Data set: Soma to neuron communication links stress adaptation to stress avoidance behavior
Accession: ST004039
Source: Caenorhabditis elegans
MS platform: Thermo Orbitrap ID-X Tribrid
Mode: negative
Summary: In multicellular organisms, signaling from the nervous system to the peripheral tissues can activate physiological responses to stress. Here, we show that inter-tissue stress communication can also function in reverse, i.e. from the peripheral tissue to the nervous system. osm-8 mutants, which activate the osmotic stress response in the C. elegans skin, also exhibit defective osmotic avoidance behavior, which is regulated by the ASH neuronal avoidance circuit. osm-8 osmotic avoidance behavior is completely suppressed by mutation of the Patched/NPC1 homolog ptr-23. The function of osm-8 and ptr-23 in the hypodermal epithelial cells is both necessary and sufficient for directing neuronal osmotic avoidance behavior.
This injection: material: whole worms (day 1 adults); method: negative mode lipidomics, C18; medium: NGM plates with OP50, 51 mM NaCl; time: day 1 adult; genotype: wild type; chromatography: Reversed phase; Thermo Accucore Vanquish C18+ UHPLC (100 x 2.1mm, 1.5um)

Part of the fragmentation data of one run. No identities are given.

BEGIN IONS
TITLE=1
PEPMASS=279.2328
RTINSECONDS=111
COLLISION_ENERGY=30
279.232 100
239.039 9
END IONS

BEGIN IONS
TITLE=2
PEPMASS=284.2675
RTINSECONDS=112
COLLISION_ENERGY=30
284.268 100
59.014 14
104.013 11
229.793 10
196.103 9
END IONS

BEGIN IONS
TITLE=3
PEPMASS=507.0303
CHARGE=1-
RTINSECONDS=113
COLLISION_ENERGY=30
284.974 100
281.249 10
285.974 6
61.988 6
494.797 6
159.066 6
61.974 6
END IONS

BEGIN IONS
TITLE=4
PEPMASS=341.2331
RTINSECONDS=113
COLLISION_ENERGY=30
341.230 100
59.014 55
54.841 39
END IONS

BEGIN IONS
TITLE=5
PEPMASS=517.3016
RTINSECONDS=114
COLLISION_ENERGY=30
59.014 100
400.762 58
65.815 56
191.727 56
118.494 53
72.700 52
57.639 51
END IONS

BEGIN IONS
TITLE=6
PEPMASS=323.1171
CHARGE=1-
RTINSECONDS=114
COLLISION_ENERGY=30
150.989 100
323.118 5
END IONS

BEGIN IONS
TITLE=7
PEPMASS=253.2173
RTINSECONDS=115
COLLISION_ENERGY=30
253.216 100
209.155 58
99.077 11
56.011 10
END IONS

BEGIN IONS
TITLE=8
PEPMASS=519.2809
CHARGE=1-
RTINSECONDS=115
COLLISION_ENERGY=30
59.014 100
113.061 75
101.043 55
514.301 49
64.056 47
118.921 45
64.024 43
235.105 43
END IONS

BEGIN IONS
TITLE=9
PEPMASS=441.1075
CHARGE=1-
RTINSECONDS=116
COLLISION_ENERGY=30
425.077 100
357.013 18
293.070 12
225.009 9
426.077 5
59.014 5
END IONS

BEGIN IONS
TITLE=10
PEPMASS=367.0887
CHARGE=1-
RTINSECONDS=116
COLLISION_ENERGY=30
367.089 100
351.060 12
265.945 5
END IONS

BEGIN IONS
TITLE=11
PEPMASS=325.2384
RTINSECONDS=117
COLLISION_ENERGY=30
325.241 100
152.986 74
59.014 47
293.011 35
142.177 31
80.038 30
90.125 29
70.104 28
END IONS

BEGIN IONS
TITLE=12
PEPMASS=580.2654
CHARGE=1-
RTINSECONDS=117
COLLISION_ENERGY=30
301.218 100
61.988 53
69.463 38
125.126 36
END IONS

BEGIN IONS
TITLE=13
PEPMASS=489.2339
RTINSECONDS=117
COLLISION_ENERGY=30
59.014 100
283.111 67
95.951 36
143.072 34
89.024 33
241.733 29
END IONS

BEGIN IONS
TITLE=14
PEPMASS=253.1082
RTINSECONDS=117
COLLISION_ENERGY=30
209.154 100
144.820 19
END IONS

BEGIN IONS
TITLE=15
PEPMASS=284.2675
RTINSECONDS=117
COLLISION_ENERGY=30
284.267 100
87.009 10
207.223 9
181.220 9
96.890 9
75.101 8
END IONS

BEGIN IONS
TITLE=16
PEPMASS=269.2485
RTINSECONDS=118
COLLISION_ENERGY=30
269.249 100
120.130 20
END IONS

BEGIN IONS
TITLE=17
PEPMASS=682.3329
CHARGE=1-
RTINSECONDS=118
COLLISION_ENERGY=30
141.018 100
179.484 34
100.102 31
END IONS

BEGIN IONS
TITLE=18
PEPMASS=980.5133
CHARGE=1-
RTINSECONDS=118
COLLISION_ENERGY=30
606.083 100
152.997 98
END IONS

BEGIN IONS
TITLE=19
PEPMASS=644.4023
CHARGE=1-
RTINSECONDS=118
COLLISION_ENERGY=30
584.384 100
585.382 19
447.857 10
END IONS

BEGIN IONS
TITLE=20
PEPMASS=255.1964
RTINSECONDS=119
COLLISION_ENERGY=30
255.196 100
87.009 7
END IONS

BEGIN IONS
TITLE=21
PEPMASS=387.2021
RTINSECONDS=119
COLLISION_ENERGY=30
59.014 100
387.205 66
143.073 32
122.534 22
55.439 22
END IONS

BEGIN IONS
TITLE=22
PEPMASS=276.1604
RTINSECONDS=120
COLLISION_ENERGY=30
276.160 100
114.993 16
215.200 14
END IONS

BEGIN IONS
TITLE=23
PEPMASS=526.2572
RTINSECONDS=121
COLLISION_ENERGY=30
227.201 100
452.277 48
301.217 31
224.070 14
59.014 11
61.988 6
257.226 6
140.012 6
242.044 6
82.964 5
242.078 4
175.977 4
147.117 4
END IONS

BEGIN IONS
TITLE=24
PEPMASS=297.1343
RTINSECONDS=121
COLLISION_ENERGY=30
121.029 100
END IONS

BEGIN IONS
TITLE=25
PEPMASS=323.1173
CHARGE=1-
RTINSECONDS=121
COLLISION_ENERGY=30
241.148 100
69.779 86
60.090 85
83.121 80
79.048 79
55.700 79
END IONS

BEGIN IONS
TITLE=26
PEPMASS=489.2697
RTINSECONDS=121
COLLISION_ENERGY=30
59.014 100
283.112 64
87.009 61
458.074 42
END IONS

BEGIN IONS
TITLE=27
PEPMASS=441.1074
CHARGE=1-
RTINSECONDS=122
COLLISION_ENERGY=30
425.077 100
357.014 15
441.111 15
59.014 12
225.009 9
293.070 8
114.030 7
152.892 7
261.920 7
271.998 6
END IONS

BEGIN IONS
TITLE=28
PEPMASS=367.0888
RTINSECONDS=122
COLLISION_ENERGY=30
367.091 100
59.014 32
309.104 28
END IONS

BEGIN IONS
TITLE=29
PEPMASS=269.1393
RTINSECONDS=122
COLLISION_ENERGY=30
157.907 100
END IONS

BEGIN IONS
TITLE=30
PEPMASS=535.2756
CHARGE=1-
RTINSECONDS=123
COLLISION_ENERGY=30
59.014 100
61.988 96
97.066 83
207.059 60
END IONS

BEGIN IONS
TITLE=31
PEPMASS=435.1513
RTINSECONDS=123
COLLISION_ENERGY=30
435.149 100
59.014 19
57.035 11
76.499 11
91.151 10
120.341 9
END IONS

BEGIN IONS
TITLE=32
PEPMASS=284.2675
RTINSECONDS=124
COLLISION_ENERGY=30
284.268 100
87.009 19
59.014 16
END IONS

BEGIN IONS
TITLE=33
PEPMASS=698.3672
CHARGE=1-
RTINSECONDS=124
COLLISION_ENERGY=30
115.040 100
301.221 28
106.109 25
252.102 24
178.112 21
END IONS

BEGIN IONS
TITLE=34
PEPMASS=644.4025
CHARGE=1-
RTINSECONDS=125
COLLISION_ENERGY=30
584.379 100
585.380 12
END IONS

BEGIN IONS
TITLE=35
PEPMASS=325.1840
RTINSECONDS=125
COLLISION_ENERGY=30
325.185 100
167.212 8
83.904 8
316.090 7
303.258 7
END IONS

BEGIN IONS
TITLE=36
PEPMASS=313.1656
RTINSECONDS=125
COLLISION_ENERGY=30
59.014 100
295.229 78
313.168 51
91.022 28
END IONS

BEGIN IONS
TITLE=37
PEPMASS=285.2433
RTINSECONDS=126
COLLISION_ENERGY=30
285.245 100
59.014 53
END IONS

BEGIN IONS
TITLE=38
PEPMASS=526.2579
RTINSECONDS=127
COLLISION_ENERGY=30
227.203 100
61.988 53
452.276 43
256.978 25
60.962 25
END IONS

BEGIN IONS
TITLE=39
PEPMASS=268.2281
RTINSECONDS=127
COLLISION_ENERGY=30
151.794 100
111.192 99
67.530 97
END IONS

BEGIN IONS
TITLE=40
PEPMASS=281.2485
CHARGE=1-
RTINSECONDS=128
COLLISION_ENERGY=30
281.249 100
87.009 1
END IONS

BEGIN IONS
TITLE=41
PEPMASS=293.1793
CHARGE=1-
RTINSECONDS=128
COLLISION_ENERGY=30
293.180 100
96.960 8
59.014 3
END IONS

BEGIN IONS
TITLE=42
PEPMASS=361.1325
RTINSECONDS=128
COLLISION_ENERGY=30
361.131 100
59.014 57
99.045 14
97.066 14
87.009 13
END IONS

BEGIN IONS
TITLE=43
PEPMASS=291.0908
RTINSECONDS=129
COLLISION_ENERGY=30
291.091 100
59.014 48
283.738 25
84.847 24
160.427 23
138.746 23
122.468 22
70.293 22
57.589 21
END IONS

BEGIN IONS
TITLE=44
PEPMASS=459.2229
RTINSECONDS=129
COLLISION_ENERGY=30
59.014 100
113.061 33
73.029 31
END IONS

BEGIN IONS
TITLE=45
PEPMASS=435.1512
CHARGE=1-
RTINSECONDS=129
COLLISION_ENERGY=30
435.152 100
59.014 9
359.013 5
113.061 4
51.917 4
99.046 4
61.989 4
385.832 3
END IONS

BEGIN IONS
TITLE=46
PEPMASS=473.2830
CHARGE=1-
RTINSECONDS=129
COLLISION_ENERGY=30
277.217 100
59.014 16
196.038 14
143.884 7
179.052 6
176.154 6
END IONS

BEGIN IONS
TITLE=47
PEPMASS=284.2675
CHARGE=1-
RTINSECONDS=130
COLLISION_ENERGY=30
284.267 100
59.014 14
99.886 8
END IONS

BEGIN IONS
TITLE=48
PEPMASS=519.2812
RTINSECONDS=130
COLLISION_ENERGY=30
59.014 100
69.131 92
102.799 64
END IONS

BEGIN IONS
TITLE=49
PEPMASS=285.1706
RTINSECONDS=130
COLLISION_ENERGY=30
59.014 100
285.172 54
87.009 46
111.102 31
144.128 31
148.951 30
END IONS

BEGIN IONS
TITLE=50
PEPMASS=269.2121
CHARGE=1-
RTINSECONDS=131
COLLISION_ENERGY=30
269.213 100
59.014 6
END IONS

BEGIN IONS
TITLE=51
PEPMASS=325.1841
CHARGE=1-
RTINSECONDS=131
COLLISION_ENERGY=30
325.187 100
87.009 16
193.159 15
END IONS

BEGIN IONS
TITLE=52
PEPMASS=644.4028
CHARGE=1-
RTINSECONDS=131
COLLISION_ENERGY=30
584.384 100
381.261 6
182.160 6
263.022 6
END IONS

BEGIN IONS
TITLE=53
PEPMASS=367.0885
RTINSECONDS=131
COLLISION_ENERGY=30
367.089 100
269.517 13
148.735 12
73.373 12
114.381 11
73.408 11
86.701 11
361.080 11
71.569 10
END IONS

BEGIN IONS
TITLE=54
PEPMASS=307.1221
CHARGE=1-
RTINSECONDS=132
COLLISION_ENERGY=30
292.092 100
224.029 32
291.092 9
223.028 8
293.090 5
225.028 3
END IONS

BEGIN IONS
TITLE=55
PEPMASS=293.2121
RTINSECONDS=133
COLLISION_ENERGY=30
293.213 100
193.161 25
END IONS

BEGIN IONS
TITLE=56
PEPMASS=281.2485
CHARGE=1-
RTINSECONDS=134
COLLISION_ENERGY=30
281.249 100
237.186 1
END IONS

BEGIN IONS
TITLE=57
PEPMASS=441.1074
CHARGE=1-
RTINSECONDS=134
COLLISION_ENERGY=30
425.077 100
357.015 19
441.110 15
225.008 10
293.072 9
59.014 7
426.080 5
394.178 4
256.851 4
330.655 4
187.108 4
91.876 4
END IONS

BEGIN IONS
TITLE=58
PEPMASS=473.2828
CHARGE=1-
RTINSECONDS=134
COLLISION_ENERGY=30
473.283 100
59.014 18
87.009 6
61.988 3
END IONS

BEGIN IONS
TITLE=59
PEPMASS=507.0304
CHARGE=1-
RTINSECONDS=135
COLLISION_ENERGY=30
284.974 100
61.988 10
59.014 10
75.961 8
54.984 6
END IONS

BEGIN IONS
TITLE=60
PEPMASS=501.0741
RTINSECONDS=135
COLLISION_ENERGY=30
303.233 100
304.237 42
501.077 16
284.976 12
59.014 12
353.038 9
247.857 4
144.049 3
85.983 3
61.988 3
126.900 3
140.024 3
END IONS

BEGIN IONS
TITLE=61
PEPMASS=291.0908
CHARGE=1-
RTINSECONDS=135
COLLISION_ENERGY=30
291.091 100
59.014 9
59.048 8
121.603 8
60.515 7
144.194 7
63.729 7
140.661 6
END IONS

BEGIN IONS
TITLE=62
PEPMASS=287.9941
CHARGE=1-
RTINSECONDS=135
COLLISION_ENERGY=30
59.014 100
227.974 14
203.974 12
243.910 7
END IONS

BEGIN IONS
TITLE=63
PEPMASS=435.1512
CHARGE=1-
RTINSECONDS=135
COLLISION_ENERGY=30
435.152 100
419.124 6
59.014 5
51.923 3
242.278 3
55.019 2
110.041 2
END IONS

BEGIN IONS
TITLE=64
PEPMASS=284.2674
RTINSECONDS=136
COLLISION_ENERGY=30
284.267 100
59.014 15
252.752 9
136.109 7
112.056 7
END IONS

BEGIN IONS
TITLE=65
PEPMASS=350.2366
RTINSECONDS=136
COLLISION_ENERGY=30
350.237 100
59.014 12
61.989 11
171.182 11
339.164 11
END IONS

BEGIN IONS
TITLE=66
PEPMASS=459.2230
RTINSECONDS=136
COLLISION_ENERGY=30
59.014 100
139.114 56
63.892 55
189.053 51
409.297 49
END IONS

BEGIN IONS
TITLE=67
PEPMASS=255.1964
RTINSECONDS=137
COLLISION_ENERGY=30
255.196 100
234.978 6
END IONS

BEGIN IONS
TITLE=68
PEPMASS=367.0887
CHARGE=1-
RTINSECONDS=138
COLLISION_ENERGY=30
367.088 100
351.058 16
59.014 12
291.090 11
104.024 9
169.991 9
END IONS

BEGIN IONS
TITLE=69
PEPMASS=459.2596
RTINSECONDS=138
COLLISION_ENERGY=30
59.014 100
425.077 38
427.054 38
236.788 27
74.874 24
END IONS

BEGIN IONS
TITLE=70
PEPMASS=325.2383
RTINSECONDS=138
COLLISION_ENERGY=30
325.238 100
61.064 38
END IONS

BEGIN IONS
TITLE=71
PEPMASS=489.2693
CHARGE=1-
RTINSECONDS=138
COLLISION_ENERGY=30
59.014 100
489.273 87
283.111 72
87.009 39
470.032 36
435.152 36
73.070 36
53.928 32
END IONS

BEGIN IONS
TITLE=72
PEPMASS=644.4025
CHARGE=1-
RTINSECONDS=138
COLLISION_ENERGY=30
584.382 100
392.066 25
255.806 25
319.140 24
END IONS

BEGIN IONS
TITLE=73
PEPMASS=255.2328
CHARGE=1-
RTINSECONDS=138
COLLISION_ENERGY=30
255.232 100
98.956 1
END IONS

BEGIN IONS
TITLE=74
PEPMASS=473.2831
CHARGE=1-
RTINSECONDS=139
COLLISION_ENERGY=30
279.233 100
END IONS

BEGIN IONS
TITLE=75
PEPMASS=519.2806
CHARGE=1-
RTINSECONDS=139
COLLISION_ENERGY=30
59.014 100
358.993 82
501.075 77
61.988 63
264.882 61
67.924 60
211.159 58
END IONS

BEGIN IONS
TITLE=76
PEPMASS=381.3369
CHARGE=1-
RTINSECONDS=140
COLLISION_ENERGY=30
381.341 100
61.988 42
217.003 39
59.014 21
303.680 21
222.982 20
END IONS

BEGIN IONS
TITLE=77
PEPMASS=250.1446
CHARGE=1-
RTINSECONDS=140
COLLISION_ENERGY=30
250.145 100
64.830 13
159.453 12
65.447 12
67.583 11
64.081 11
END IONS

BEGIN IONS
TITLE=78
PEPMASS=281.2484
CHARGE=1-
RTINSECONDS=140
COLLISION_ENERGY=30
281.248 100
281.216 4
281.182 1
281.330 1
281.312 1
281.141 1
END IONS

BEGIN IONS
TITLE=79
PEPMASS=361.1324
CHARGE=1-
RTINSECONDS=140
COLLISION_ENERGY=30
361.133 100
59.014 21
242.806 5
249.719 4
END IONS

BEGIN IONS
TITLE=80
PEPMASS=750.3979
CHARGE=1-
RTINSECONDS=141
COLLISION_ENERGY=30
229.095 100
718.169 76
122.897 76
148.378 76
176.722 71
79.130 69
END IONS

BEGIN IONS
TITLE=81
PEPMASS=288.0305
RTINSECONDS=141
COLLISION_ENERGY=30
59.014 100
227.974 17
203.974 16
279.074 6
97.067 6
END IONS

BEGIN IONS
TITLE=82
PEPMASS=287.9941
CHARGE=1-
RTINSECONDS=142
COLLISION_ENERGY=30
59.014 100
227.974 15
203.973 8
73.061 6
END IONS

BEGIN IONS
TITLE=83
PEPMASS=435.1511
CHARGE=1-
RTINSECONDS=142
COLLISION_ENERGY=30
435.153 100
59.014 66
90.177 46
103.025 45
END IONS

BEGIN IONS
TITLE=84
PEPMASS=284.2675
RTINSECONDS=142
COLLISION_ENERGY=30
284.268 100
87.009 10
268.979 10
59.014 9
56.998 8
210.932 8
END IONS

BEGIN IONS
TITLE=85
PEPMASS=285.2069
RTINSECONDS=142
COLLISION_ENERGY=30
285.206 100
59.014 77
END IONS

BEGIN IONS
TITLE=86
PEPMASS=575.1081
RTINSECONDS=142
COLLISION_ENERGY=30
353.037 100
284.975 94
113.061 40
87.009 31
96.877 26
END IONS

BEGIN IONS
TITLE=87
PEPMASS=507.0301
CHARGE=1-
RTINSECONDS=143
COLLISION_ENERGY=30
284.975 100
399.209 27
224.737 25
199.497 25
72.377 22
74.468 22
237.873 21
END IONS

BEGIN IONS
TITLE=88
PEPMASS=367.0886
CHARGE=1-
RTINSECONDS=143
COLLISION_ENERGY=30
367.089 100
59.014 19
351.060 10
124.938 7
55.946 6
END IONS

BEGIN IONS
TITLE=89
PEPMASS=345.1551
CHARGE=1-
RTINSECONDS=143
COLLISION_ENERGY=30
59.014 100
345.158 73
87.009 50
113.060 36
END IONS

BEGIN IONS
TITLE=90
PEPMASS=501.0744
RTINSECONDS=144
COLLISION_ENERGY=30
303.233 100
304.237 49
501.074 18
284.975 13
353.038 12
259.244 8
196.040 8
59.014 7
303.275 6
303.189 6
214.049 5
119.836 4
113.061 3
103.964 3
END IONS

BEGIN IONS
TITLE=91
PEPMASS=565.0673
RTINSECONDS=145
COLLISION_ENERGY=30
279.234 100
61.988 56
438.139 56
141.180 51
END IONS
